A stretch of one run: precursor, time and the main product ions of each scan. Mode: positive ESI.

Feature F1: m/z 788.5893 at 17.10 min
[603.6349  1.000, 730.6947  0.391, 602.6721  0.253, 601.6660  0.134, 367.2397  0.043]

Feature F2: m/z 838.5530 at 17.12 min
[653.6572  1.000, 652.8419  0.259, 651.6620  0.108, 739.6780  0.024, 740.7109  0.021]

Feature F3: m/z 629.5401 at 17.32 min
[342.3303  1.000, 341.4194  0.951, 343.2739  0.122, 270.2264  0.057, 269.2529  0.057, 203.1720  0.037, 344.2601  0.026, 396.3436  0.025, 204.2054  0.024]

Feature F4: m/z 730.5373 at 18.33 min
[184.0561  1.000, 670.5559  0.339, 671.6475  0.134, 546.5736  0.045, 669.5992  0.029]

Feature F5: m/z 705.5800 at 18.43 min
[184.0734  1.000, 185.0770  0.286, 186.0778  0.109]

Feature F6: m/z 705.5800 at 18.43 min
[184.1187  1.000, 185.1767  0.273, 687.7574  0.144, 186.1838  0.127, 686.7714  0.024]

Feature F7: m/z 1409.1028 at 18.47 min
[889.7404  1.000, 706.6239  0.881, 703.6642  0.798, 888.9865  0.245, 704.6736  0.227, 887.8258  0.160, 705.6936  0.154, 720.6633  0.089, 886.7443  0.088, 717.6317  0.037, 685.6349  0.034]

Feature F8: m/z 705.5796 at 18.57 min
[184.0734  1.000, 185.0769  0.268, 186.0776  0.106, 124.9996  0.022]

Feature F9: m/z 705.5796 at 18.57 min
[184.0533  1.000, 185.0565  0.255, 687.6344  0.112, 186.0659  0.073, 686.6533  0.066]

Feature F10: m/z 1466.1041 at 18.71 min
[733.6277  1.000, 732.7225  0.838, 734.5791  0.256, 747.6616  0.145, 746.6658  0.115, 916.7133  0.063, 748.6421  0.044, 915.7065  0.039, 1406.1775  0.028, 1407.1575  0.024]

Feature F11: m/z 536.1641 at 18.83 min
[281.0515  1.000, 299.0622  0.892, 415.0374  0.580, 149.0451  0.565, 344.9771  0.208, 341.0182  0.156, 359.0290  0.151, 221.0847  0.141, 223.0640  0.114, 326.9662  0.110, 167.0557  0.094, 147.0659  0.094, 239.0953  0.057, 225.0435  0.043, 503.1081  0.035, 355.0706  0.032]

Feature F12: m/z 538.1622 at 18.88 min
[149.0448  1.000, 283.0484  0.930, 417.0352  0.928, 281.0513  0.859, 301.0593  0.852, 299.0617  0.738, 282.0517  0.424, 300.0621  0.413, 346.9742  0.322, 151.0415  0.249, 416.0375  0.201, 221.0847  0.197, 343.0156  0.194, 147.0657  0.178, 361.0259  0.173, 167.0556  0.155, 344.9761  0.152, 415.0363  0.146, 328.9629  0.143, 223.0655  0.141, 150.0440  0.103, 345.9765  0.103, 341.0174  0.092, 225.0564  0.091, 359.0273  0.074, 239.0956  0.071, 505.1050  0.061, 360.0291  0.059]

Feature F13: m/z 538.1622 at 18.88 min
[521.2032  1.000, 505.1505  0.512, 520.3536  0.141, 283.0935  0.126, 281.1016  0.111, 282.0754  0.063, 504.2711  0.053, 301.0787  0.042, 299.0894  0.036, 300.1183  0.023]

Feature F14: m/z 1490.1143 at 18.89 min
[758.6501  1.000, 732.6173  0.894, 772.6556  0.130, 746.6293  0.127, 915.7783  0.057, 941.7090  0.052, 1431.1133  0.044]

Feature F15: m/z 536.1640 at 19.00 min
[281.0513  1.000, 299.0620  0.915, 149.0450  0.558, 415.0370  0.557, 344.9767  0.213, 341.0180  0.154, 221.0845  0.152, 359.0289  0.144, 223.0637  0.109, 326.9662  0.107, 147.0658  0.104, 167.0554  0.099, 239.0952  0.050, 225.0432  0.048, 355.0699  0.033, 503.1063  0.026]

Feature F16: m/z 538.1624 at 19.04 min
[417.0351  1.000, 283.0484  0.991, 149.0448  0.901, 301.0593  0.886, 281.0512  0.851, 299.0618  0.741, 282.0515  0.409, 300.0624  0.350, 346.9740  0.301, 151.0413  0.267, 361.0255  0.181, 343.0154  0.173, 147.0658  0.154, 416.0374  0.153, 415.0381  0.151, 328.9645  0.151, 167.0553  0.139, 221.0844  0.128, 223.0657  0.120, 150.0443  0.105, 344.9766  0.103, 505.1053  0.088, 345.9762  0.087, 239.0959  0.065, 341.0181  0.058, 225.0543  0.056, 342.0165  0.052, 359.0281  0.050]

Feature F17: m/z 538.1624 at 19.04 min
[521.1066  1.000, 505.1136  0.504, 283.1037  0.121, 281.0424  0.097, 301.0627  0.047, 519.8427  0.042, 282.0335  0.039, 299.0021  0.039, 504.2698  0.037]

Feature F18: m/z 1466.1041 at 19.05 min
[733.6947  1.000, 732.7642  0.822, 734.6669  0.254, 747.7200  0.143, 746.7270  0.110, 916.7855  0.062, 915.7897  0.041, 748.7072  0.040, 1406.3116  0.028, 1407.2426  0.025]

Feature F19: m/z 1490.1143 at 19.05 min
[758.6542  1.000, 732.6342  0.903, 772.7050  0.130, 746.6548  0.122, 941.7496  0.054, 915.7130  0.051, 1431.1489  0.042]

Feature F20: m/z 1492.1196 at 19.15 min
[759.7134  1.000, 758.7568  0.849, 733.6907  0.842, 732.7379  0.823, 760.6873  0.241, 734.6785  0.197, 773.7214  0.134, 747.7265  0.121, 746.7354  0.121, 772.7185  0.103, 1432.2603  0.063, 916.7742  0.062, 942.7958  0.052, 1433.2216  0.044, 774.7004  0.043, 941.8250  0.036, 748.7926  0.036, 915.8108  0.035]

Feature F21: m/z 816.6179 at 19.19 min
[631.6721  1.000, 630.6636  0.167, 758.7698  0.125, 629.6347  0.108, 675.5942  0.075]

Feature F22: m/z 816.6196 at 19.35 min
[758.6138  1.000, 631.6223  0.879, 675.5996  0.223, 630.6868  0.098, 629.6805  0.066]

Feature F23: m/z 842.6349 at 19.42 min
[784.7419  1.000, 657.6976  0.325, 783.7165  0.115, 655.9135  0.070, 785.3857  0.041, 656.7573  0.036]

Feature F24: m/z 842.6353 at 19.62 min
[657.6717  1.000, 784.7139  0.505, 783.7078  0.131, 656.7303  0.115, 655.7169  0.086, 701.6687  0.045, 696.7379  0.032, 783.0966  0.031, 659.6516  0.022]

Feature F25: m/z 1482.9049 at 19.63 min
[1192.2565  1.000, 1191.3086  0.871, 735.8255  0.206, 747.8488  0.204, 761.5056  0.180, 929.9274  0.178, 721.6686  0.165, 1465.1855  0.154, 931.8358  0.129, 1386.1293  0.127, 609.3965  0.115, 732.7646  0.114, 749.6814  0.109, 1190.0920  0.099, 1188.3156  0.098, 734.9362  0.090, 1280.0525  0.089, 1113.9343  0.089, 762.8732  0.072, 1189.1001  0.067, 733.7336  0.065, 768.8801  0.058, 1423.3054  0.044, 648.6633  0.043, 908.5879  0.038]

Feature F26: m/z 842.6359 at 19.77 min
[657.6722  1.000, 701.6445  0.265, 784.7477  0.221, 655.6927  0.092, 656.6979  0.084, 629.6625  0.032, 783.6454  0.024]

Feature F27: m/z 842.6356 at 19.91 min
[657.6758  1.000, 784.7028  0.465, 701.7056  0.101, 656.7697  0.056, 655.7713  0.054, 799.0732  0.023]

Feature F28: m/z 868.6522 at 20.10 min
[683.7363  1.000, 810.7396  0.490, 727.7220  0.115, 809.7608  0.092, 808.7626  0.081, 584.3277  0.077, 682.8635  0.058, 781.6902  0.056, 564.3464  0.046, 770.7708  0.046, 629.7751  0.041, 305.9276  0.041, 850.9871  0.039, 627.7375  0.037, 685.7841  0.036, 528.4426  0.029, 833.6905  0.026, 311.3414  0.026, 850.0506  0.026, 757.1519  0.025, 805.8070  0.023]

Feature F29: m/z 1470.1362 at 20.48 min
[735.6704  1.000, 734.7697  0.780, 736.5995  0.282, 749.6884  0.146, 748.6896  0.108, 918.7937  0.062, 917.7443  0.041, 750.7096  0.039, 1410.2174  0.034, 1411.2523  0.023]

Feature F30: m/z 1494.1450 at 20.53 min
[760.6650  1.000, 734.6648  0.893, 748.6630  0.136, 774.6869  0.135, 943.7698  0.061, 1435.2159  0.053, 917.7432  0.051]

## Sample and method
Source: Homo sapiens
Instrument: LTQ Orbitrap Velos
Material: hepatocarcinoma cell line cells
Extract: chloroform/methanol lipid phase (MPLEx)
Time: 72 h
Treatment: Ebola virus infection
Method: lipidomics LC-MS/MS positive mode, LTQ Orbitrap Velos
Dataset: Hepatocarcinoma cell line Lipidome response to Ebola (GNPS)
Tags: omics, lipidomics, Ebola
